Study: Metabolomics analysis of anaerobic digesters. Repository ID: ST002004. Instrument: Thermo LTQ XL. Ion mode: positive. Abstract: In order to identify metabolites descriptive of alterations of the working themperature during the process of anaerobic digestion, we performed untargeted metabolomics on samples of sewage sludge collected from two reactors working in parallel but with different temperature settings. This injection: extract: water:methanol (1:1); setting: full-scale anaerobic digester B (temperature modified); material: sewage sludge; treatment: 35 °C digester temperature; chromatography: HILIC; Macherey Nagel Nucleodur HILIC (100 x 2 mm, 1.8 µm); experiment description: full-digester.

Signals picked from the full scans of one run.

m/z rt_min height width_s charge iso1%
165.109 13.02 1.2e5 12 - -
289.113 13.02 1.5e4 29 - -
650.161 13.02 1.2e4 21 - -
568.332 13.02 1.1e4 8 - -
123.091 13.04 3.0e5 8 - -
170.128 13.04 3.3e4 74 - -
364.091 13.04 3.2e4 98 - -
164.103 13.04 1.2e4 10 - -
455.348 13.04 9.2e3 7 - -
201.026 13.05 2.5e4 6 - -
284.084 13.05 1.0e4 8 - -
112.895 13.07 2.5e4 23 - -
77.071 13.07 1.8e4 31 - -
639.405 13.07 1.5e4 13 - -
64.017 13.07 1.3e4 11 - -
59.061 13.11 2.6e4 6 - -
158.985 13.11 1.1e4 19 - -
344.984 13.11 8.7e3 4 - -
362.025 13.11 8.1e3 12 - -
326.068 13.13 4.8e4 35 - -
74.096 13.14 1.4e5 66 - -
183.047 13.14 1.1e4 6 - -
123.091 13.16 3.4e5 9 - -
660.916 13.16 1.5e4 27 2 114
286.125 13.17 1.1e4 16 - -
551.354 13.19 2.0e4 7 - -
649.908 13.19 1.1e4 10 - -
199.180 13.19 9.2e3 22 - -
524.305 13.19 8.7e3 14 - -
59.054 13.19 8.4e3 5 - -
151.096 13.20 1.1e4 35 - -
146.095 13.22 1.5e4 6 - -
546.398 13.22 1.3e4 20 - -
289.112 13.23 1.6e4 30 - -
80.948 13.23 1.1e4 14 - -
286.044 13.23 9.5e3 9 - -
370.295 13.25 1.1e4 29 - -
455.347 13.25 1.1e4 9 - -
286.129 13.25 9.3e3 5 - -
176.139 13.26 3.4e4 47 - -
286.107 13.26 3.3e4 24 - -
288.117 13.26 2.3e4 20 - -
661.168 13.26 2.1e4 17 - -
286.183 13.26 8.1e3 12 - -
83.060 13.28 9.1e3 25 - -
104.992 13.31 2.7e5 14 - -
480.279 13.31 1.3e4 6 - -
568.331 13.31 1.0e4 7 - -
194.680 13.31 1.0e4 47 - -
242.087 13.32 1.5e4 49 - -
61.047 13.34 1.3e4 4 - -
166.113 13.34 1.2e4 20 - -
164.140 13.34 1.1e4 29 - -
464.305 13.34 1.1e4 16 - -
671.923 13.35 1.3e4 10 - -
402.046 13.35 8.5e3 12 - -
65.019 13.37 3.4e4 4 - -
104.107 13.38 2.2e4 45 - -
80.947 13.38 1.3e4 14 - -
158.985 13.39 9.6e3 15 - -
524.305 13.41 1.1e4 24 - -
112.895 13.42 3.3e4 15 - -
146.094 13.42 1.5e4 7 - -
311.095 13.42 1.0e4 34 - -
193.142 13.42 9.7e3 23 - -
330.077 13.42 8.4e3 12 - -
199.180 13.42 8.0e3 4 - -
165.109 13.45 1.8e5 25 - -
325.073 13.45 4.4e4 18 - -
286.083 13.45 1.1e4 8 - -
286.108 13.48 2.5e4 15 - -
480.280 13.48 1.1e4 7 - -
268.097 13.50 4.1e4 7 - -
286.121 13.50 2.5e4 44 - -
508.331 13.50 1.0e4 14 - -
694.437 13.50 9.8e3 6 - -
391.224 13.50 8.2e3 20 - -
101.071 13.51 4.9e4 22 - -
104.107 13.51 2.2e4 6 - -
123.091 13.53 3.9e5 19 - -
120.966 13.53 3.5e5 4 - -
118.086 13.53 4.2e4 56 - -
234.917 13.53 1.1e4 8 - -
136.940 13.54 3.1e5 36 - -
88.075 13.54 1.0e5 216 - -
178.125 13.54 4.8e4 64 - -
164.116 13.54 3.1e4 12 - -
546.399 13.54 1.3e4 12 - -
193.144 13.54 8.3e3 5 - -
105.042 13.56 2.8e4 20 - -
114.892 13.56 1.2e4 36 - -
112.896 13.57 2.1e4 14 - -
284.084 13.57 1.6e4 41 - -
151.096 13.57 1.2e4 28 - -
370.295 13.57 1.2e4 8 - -
82.970 13.57 9.0e3 9 - -
268.098 13.59 2.3e4 8 - -
150.094 13.59 1.5e4 16 - -
694.187 13.59 1.4e4 14 - -
243.287 13.59 9.9e3 14 - -
165.109 13.60 2.3e5 10 1 4
98.975 13.60 1.3e4 15 - -
278.955 13.62 6.8e4 49 - -
158.012 13.63 2.2e5 5 - -
240.999 13.63 1.1e5 47 - -
74.096 13.63 8.5e4 4 - -
288.117 13.63 1.9e4 12 - -
262.042 13.63 1.4e4 17 - -
376.931 13.63 9.9e3 8 - -
131.117 13.65 1.3e5 12 - -
338.967 13.65 1.0e5 45 - -
98.975 13.65 4.4e4 13 - -
102.033 13.65 8.7e3 12 - -
164.106 13.66 7.4e4 14 - -
81.987 13.66 6.3e4 60 - -
183.047 13.66 3.2e4 35 - -
274.274 13.66 1.5e4 59 - -
180.978 13.68 3.1e5 28 1 5
80.993 13.68 1.6e4 6 - -
117.113 13.68 1.4e4 36 - -
163.132 13.68 1.3e4 6 - -
290.512 13.68 1.1e4 9 - -
355.945 13.68 8.9e3 12 - -
158.012 13.71 2.3e5 21 1 3
166.106 13.71 1.7e5 73 - -
200.030 13.71 1.4e4 24 - -
496.956 13.71 1.3e4 21 - -
193.142 13.71 9.1e3 6 - -
143.994 13.72 1.5e4 8 - -
146.099 13.72 1.2e4 46 - -
683.181 13.72 8.4e3 6 - -
200.018 13.73 4.3e4 13 - -
79.990 13.73 1.7e4 6 - -
200.014 13.73 1.4e4 19 - -
286.128 13.73 9.1e3 9 - -
320.978 13.73 8.6e3 12 - -
158.984 13.75 1.9e4 32 - -
158.984 13.75 1.7e4 12 - -
164.099 13.75 1.3e4 12 - -
123.091 13.76 3.3e5 4 - -
191.022 13.76 1.1e4 7 - -
305.087 13.76 1.0e4 6 - -
222.005 13.78 7.8e4 47 - -
262.982 13.78 3.6e4 9 - -
268.096 13.78 2.6e4 12 - -
197.955 13.78 1.4e4 24 - -
551.355 13.78 1.4e4 8 - -
370.295 13.78 1.0e4 20 - -
260.957 13.78 1.0e4 6 - -
158.000 13.79 8.6e3 12 - -
199.001 13.79 8.2e3 15 - -
158.996 13.81 3.8e5 6 - -
576.567 13.81 9.8e3 7 - -
199.180 13.81 9.7e3 4 - -
384.082 13.82 4.8e4 17 - -
177.006 13.82 1.2e4 13 - -
200.009 13.82 9.5e3 12 - -
567.961 13.82 9.2e3 7 - -
512.929 13.82 8.3e3 12 - -
200.019 13.84 4.3e4 25 - -
326.066 13.84 1.9e4 23 - -
286.120 13.84 1.9e4 12 - -
146.093 13.84 1.8e4 8 - -
325.073 13.85 2.5e4 33 - -
200.014 13.85 1.6e4 21 - -
146.094 13.85 1.4e4 21 - -
256.939 13.85 1.3e4 13 - -
261.047 13.85 1.3e4 12 - -
307.488 13.85 1.1e4 24 - -
168.122 13.85 8.8e3 6 - -
77.071 13.87 2.2e4 20 - -
715.950 13.87 9.7e3 11 - -
572.943 13.87 9.6e3 5 - -
109.076 13.87 8.5e3 8 - -
200.105 13.87 8.2e3 20 - -
705.194 13.88 1.6e4 9 - -
303.068 13.88 1.4e4 34 - -
309.096 13.88 1.3e4 19 - -
98.975 13.90 2.7e4 4 - -
420.970 13.90 1.2e4 24 - -
158.987 13.90 1.2e4 14 - -
61.047 13.90 1.1e4 24 - -
705.444 13.91 1.2e4 8 - -
165.109 13.93 2.9e5 20 1 6
60.063 13.93 2.7e4 10 - -
286.122 13.93 1.9e4 12 - -
164.140 13.93 1.6e4 12 - -
60.045 13.93 1.3e4 17 - -
568.331 13.93 1.0e4 15 - -
158.986 13.94 1.9e4 13 - -
183.061 13.94 1.4e4 22 - -
81.520 13.94 1.3e4 30 - -
82.026 13.94 1.0e4 6 - -
193.143 13.94 1.0e4 18 - -
118.086 13.96 3.0e4 17 - -
256.948 13.96 1.1e4 20 - -
324.061 13.96 1.0e4 10 - -
64.015 13.97 1.6e4 15 - -
185.021 13.97 1.1e4 23 - -
196.952 13.99 3.0e5 6 - -
268.098 13.99 2.2e4 15 - -
301.984 13.99 1.1e4 18 - -
98.975 14.00 3.4e4 13 - -
202.969 14.00 1.3e4 7 - -
164.140 14.02 1.2e4 4 - -
200.063 14.02 8.5e3 12 - -
159.015 14.05 1.1e4 8 - -
123.091 14.06 4.1e5 13 - -
237.978 14.06 2.5e4 49 - -
546.399 14.06 1.3e4 20 - -
455.347 14.06 1.1e4 25 - -
105.042 14.08 2.7e4 18 - -
309.099 14.08 1.7e4 19 - -
436.944 14.08 1.4e4 51 - -
223.010 14.08 8.8e3 17 - -
163.132 14.08 8.3e3 13 - -
158.984 14.09 2.0e4 21 - -
200.031 14.09 1.4e4 26 - -
716.452 14.09 1.2e4 7 - -
166.113 14.09 1.2e4 26 - -
60.057 14.09 1.1e4 13 - -
320.978 14.09 8.7e3 9 - -
199.982 14.09 8.3e3 13 - -
180.978 14.10 2.0e5 40 1 5
200.019 14.10 4.3e4 25 - -
256.951 14.10 2.7e4 4 - -
114.091 14.10 1.4e4 58 - -
143.994 14.10 1.3e4 37 - -
496.956 14.10 1.2e4 20 - -
157.997 14.10 8.2e3 10 - -
112.895 14.12 2.4e4 10 - -
288.117 14.12 1.5e4 35 - -
261.047 14.12 1.1e4 8 - -
200.013 14.12 1.1e4 12 - -
256.954 14.12 1.1e4 12 - -
200.105 14.12 8.2e3 9 - -
96.921 14.15 1.6e4 27 - -
551.354 14.15 1.2e4 20 - -
268.099 14.15 1.2e4 6 - -
104.107 14.16 1.5e4 26 - -
277.478 14.16 1.1e4 18 - -
124.086 14.18 1.1e4 11 - -
146.094 14.19 2.2e4 11 - -
391.284 14.19 1.5e4 40 - -
153.090 14.19 1.1e4 8 - -
420.970 14.19 9.3e3 5 - -
199.001 14.21 1.8e4 19 - -
594.178 14.21 1.6e4 9 - -
201.020 14.21 1.5e4 28 - -
139.992 14.21 1.5e4 11 - -
370.295 14.21 1.4e4 47 - -
177.007 14.21 1.4e4 20 - -
262.042 14.21 1.2e4 16 - -
199.180 14.21 9.1e3 16 - -
158.012 14.22 2.5e5 17 - -
77.071 14.22 1.7e4 27 - -
146.980 14.22 1.1e4 9 - -
151.096 14.22 1.1e4 23 - -
168.122 14.24 1.3e4 8 - -
200.010 14.24 1.1e4 20 - -
164.123 14.25 9.6e3 7 - -
118.086 14.27 2.5e4 6 - -
105.042 14.27 2.2e4 16 - -
326.067 14.27 2.0e4 7 - -
585.371 14.27 1.5e4 11 - -
738.213 14.27 1.3e4 11 - -
114.892 14.27 1.0e4 14 - -
98.975 14.28 3.0e4 12 - -
158.985 14.28 2.0e4 16 - -
572.942 14.28 1.4e4 19 - -
159.015 14.28 1.2e4 13 - -
256.939 14.28 1.1e4 15 - -
191.022 14.30 1.2e4 15 - -
356.939 14.30 8.8e3 14 - -
287.116 14.33 9.8e4 8 - -
164.104 14.33 3.4e4 8 - -
602.983 14.33 1.9e4 7 - -
164.099 14.33 1.6e4 28 - -
307.488 14.33 1.1e4 9 - -
202.028 14.34 1.4e4 4 - -
222.026 14.34 1.2e4 26 - -
455.347 14.34 1.1e4 7 - -
320.978 14.34 9.6e3 10 - -
256.946 14.36 1.6e4 7 - -
146.099 14.36 1.2e4 10 - -
727.207 14.36 8.9e3 15 - -
164.113 14.37 7.4e4 19 - -
164.106 14.37 6.8e4 13 - -
217.104 14.37 9.6e3 14 - -
212.086 14.37 9.0e3 13 - -
142.034 14.39 3.4e4 15 - -
105.042 14.39 2.5e4 12 - -
166.113 14.39 1.5e4 44 - -
342.034 14.39 9.8e3 5 - -
124.024 14.40 3.3e4 8 - -
185.058 14.40 2.4e4 12 - -
164.107 14.42 1.1e5 5 - -
200.018 14.42 5.8e4 11 - -
79.991 14.42 2.0e4 28 - -
185.048 14.42 1.9e4 19 - -
60.045 14.42 1.8e4 8 - -
286.121 14.42 1.8e4 12 - -
61.047 14.42 1.5e4 28 - -
60.057 14.42 1.1e4 11 - -
123.091 14.43 3.8e5 5 - -
167.048 14.43 2.0e4 21 - -
165.000 14.43 1.6e4 9 - -
225.072 14.43 1.6e4 24 - -
524.306 14.43 1.3e4 37 - -
208.557 14.43 1.3e4 9 - -
139.987 14.43 9.9e3 13 - -
82.970 14.43 9.6e3 13 - -
206.027 14.43 8.2e3 10 - -
186.042 14.44 4.4e4 18 - -
146.093 14.44 2.1e4 17 - -
240.974 14.44 9.6e3 11 - -
282.013 14.46 9.0e4 26 1 13
202.056 14.46 9.0e4 18 - -
201.072 14.46 4.9e4 17 - -
326.067 14.46 1.5e4 12 - -
301.008 14.47 6.9e4 18 1 15
338.963 14.47 3.0e4 11 - -
166.051 14.47 2.1e4 14 - -
117.113 14.47 1.8e4 16 - -
458.997 14.47 1.1e4 8 - -
165.109 14.49 2.9e5 12 - -
183.061 14.49 1.9e5 19 1 7
165.050 14.49 1.9e5 17 1 5
300.024 14.49 2.9e4 18 - -
203.040 14.49 1.7e4 21 - -
266.035 14.49 1.1e4 12 - -
240.987 14.50 2.1e4 15 - -
82.026 14.50 1.3e4 11 - -
175.119 14.50 1.2e4 5 - -
204.053 14.50 1.0e4 19 - -
200.008 14.50 9.4e3 9 - -
143.018 14.52 9.3e3 12 - -
185.046 14.53 3.5e4 14 - -
98.975 14.55 5.9e4 5 - -
81.987 14.55 5.4e4 51 - -
165.107 14.55 1.9e4 12 - -
80.993 14.55 1.7e4 25 - -
109.076 14.55 1.2e4 6 - -
391.284 14.55 1.2e4 12 - -
303.005 14.55 1.1e4 19 - -
602.781 14.55 9.0e3 9 - -
287.116 14.56 8.4e4 21 - -
104.992 14.56 2.3e4 17 - -
322.990 14.56 2.2e4 18 - -
105.042 14.56 1.7e4 19 - -
197.955 14.56 1.5e4 26 - -
480.280 14.56 1.1e4 10 - -
262.042 14.56 1.0e4 6 - -
164.171 14.58 1.8e4 104 - -
760.226 14.58 1.3e4 14 - -
104.107 14.59 1.8e4 9 - -
199.001 14.59 9.4e3 6 - -
398.975 14.61 1.9e4 17 - -
458.997 14.61 1.1e4 9 - -
223.010 14.61 1.1e4 12 - -
193.143 14.61 9.9e3 8 - -
175.118 14.61 9.5e3 6 - -
124.087 14.61 8.7e3 6 - -
166.106 14.64 1.5e5 103 - -
200.026 14.64 6.0e4 21 - -
200.007 14.64 1.1e4 26 - -
200.035 14.64 9.3e3 6 - -
200.945 14.64 9.0e3 7 - -
146.093 14.67 3.3e4 19 - -
286.107 14.67 1.2e4 6 - -
299.987 14.67 1.2e4 11 - -
104.992 14.68 1.8e4 13 - -
114.091 14.68 1.4e4 17 - -
611.988 14.68 1.3e4 14 - -
221.022 14.68 9.7e3 6 - -
98.975 14.70 5.6e4 6 - -
256.947 14.70 1.2e4 16 - -
241.049 14.71 7.1e4 80 - -
611.587 14.71 1.8e4 7 - -
151.096 14.71 1.6e4 10 - -
201.020 14.71 1.6e4 27 - -
326.067 14.71 1.3e4 18 - -
375.250 14.71 8.6e3 6 - -
200.028 14.73 4.9e4 12 - -
268.097 14.73 3.6e4 4 - -
158.984 14.73 2.6e4 26 - -
241.529 14.73 2.5e4 20 - -
158.984 14.73 2.4e4 8 - -
240.015 14.73 2.1e4 9 - -
219.012 14.73 1.5e4 6 - -
158.981 14.73 1.3e4 33 - -
66.149 14.73 1.3e4 121 - -
199.941 14.73 1.2e4 78 - -
102.033 14.73 1.2e4 34 - -
480.279 14.73 1.1e4 7 - -
168.123 14.73 9.9e3 7 - -
155.154 14.73 9.3e3 10 - -
411.321 14.73 8.6e3 9 - -
256.964 14.74 2.7e5 51 - -
377.007 14.74 5.4e4 50 - -
